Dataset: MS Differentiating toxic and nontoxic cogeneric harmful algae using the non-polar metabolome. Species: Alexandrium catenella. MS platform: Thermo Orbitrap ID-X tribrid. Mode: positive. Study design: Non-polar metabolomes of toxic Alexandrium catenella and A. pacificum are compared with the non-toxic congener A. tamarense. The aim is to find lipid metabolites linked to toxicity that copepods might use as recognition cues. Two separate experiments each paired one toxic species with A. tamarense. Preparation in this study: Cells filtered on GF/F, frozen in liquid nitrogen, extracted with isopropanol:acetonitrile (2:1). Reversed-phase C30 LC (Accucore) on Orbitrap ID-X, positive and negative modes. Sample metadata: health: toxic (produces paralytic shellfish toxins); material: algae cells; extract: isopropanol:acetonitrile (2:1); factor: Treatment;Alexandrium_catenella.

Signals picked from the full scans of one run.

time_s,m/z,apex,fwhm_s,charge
183,882.668,2.1e6,3,1
183,740.604,1.4e6,3,1
183,978.615,1.1e6,4,1
183,761.448,7.5e5,4,1
184,758.557,3.3e6,4,1
184,656.510,3.1e6,6,1
184,726.588,1.4e6,4,1
184,880.652,1.3e6,6,-
184,776.568,5.7e5,3,-
184,784.525,5.6e5,4,-
184,324.326,5.0e5,6,-
184,614.499,3.6e6,3,1
184,675.677,7.3e5,5,-
185,338.342,1.7e6,6,-
185,788.531,1.7e6,3,-
185,462.415,6.1e5,3,-
186,1066.652,3.8e6,4,1
186,708.562,1.5e6,4,-
186,742.583,1.3e6,5,-
186,784.572,7.6e5,8,-
187,173.448,2.1e6,2,-
187,1618.174,1.3e6,2,1
187,844.594,5.2e5,4,-
187,1850.501,5.1e5,6,-
187,333.242,1.4e6,3,-
187,792.897,1.2e6,4,-
187,884.625,6.0e5,3,-
187,1783.717,5.4e5,6,-
187,781.344,5.0e5,5,-
188,760.573,4.7e6,4,1
188,1440.025,2.9e6,3,1
188,635.467,2.3e6,3,1
188,173.449,2.2e6,5,-
188,1616.015,2.0e6,3,1
188,1439.022,1.9e6,5,-
188,600.483,1.3e6,3,-
188,780.354,9.6e5,4,-
188,797.520,8.3e5,3,-
188,793.912,7.0e5,3,-
188,622.525,2.8e6,4,1
188,938.672,2.1e6,10,1
188,840.543,9.2e5,4,1
188,742.562,7.4e5,5,-
189,670.468,1.3e6,4,1
189,833.596,5.8e5,4,-
189,1028.630,7.9e5,3,-
190,838.546,3.5e6,4,1
190,830.614,2.0e6,4,1
190,605.420,1.5e6,3,1
190,587.410,1.1e6,3,1
190,843.502,1.0e6,3,1
190,876.656,8.5e5,4,1
190,331.227,7.4e5,3,-
190,1386.921,5.3e5,3,1
190,870.588,9.9e5,4,-
190,649.458,7.8e5,3,-
190,616.515,7.6e5,3,1
190,930.645,6.8e5,3,-
190,730.583,6.4e5,3,-
191,787.464,1.0e6,3,1
191,1232.818,9.4e5,3,1
191,844.630,8.1e5,5,-
191,1231.815,7.4e5,3,-
191,383.400,7.0e5,3,-
191,810.540,4.9e5,2,-
192,758.593,2.8e6,3,1
192,664.536,1.8e6,3,1
192,436.342,6.9e5,4,1
192,478.389,5.3e5,4,-
192,591.441,5.1e5,3,-
192,976.664,5.1e5,3,-
192,828.599,5.0e5,3,1
192,795.502,3.5e6,3,1
192,814.583,1.7e6,4,1
192,1228.866,1.3e6,3,1
192,642.473,1.2e6,7,-
192,670.504,1.0e6,3,1
192,760.549,1.0e6,3,-
192,818.578,8.6e5,2,1
192,1116.668,7.9e5,6,1
192,842.615,6.2e5,5,1
192,743.471,6.0e5,2,-
192,880.650,6.0e5,5,1
193,738.516,2.0e6,5,1
193,565.404,5.9e5,4,-
194,762.588,2.2e6,3,1
194,865.322,8.9e5,3,-
194,879.978,8.9e5,3,-
194,768.599,6.9e5,3,-
194,1016.636,2.8e6,3,1
194,1767.185,1.3e6,3,1
194,794.614,8.8e5,4,-
194,838.619,8.5e5,3,1
194,895.087,5.6e5,2,-
195,578.499,3.7e6,3,1
195,728.567,2.8e6,3,1
195,627.530,6.8e5,6,-
197,936.693,1.8e6,8,1
197,882.666,7.5e5,6,-
198,368.389,3.1e6,4,1
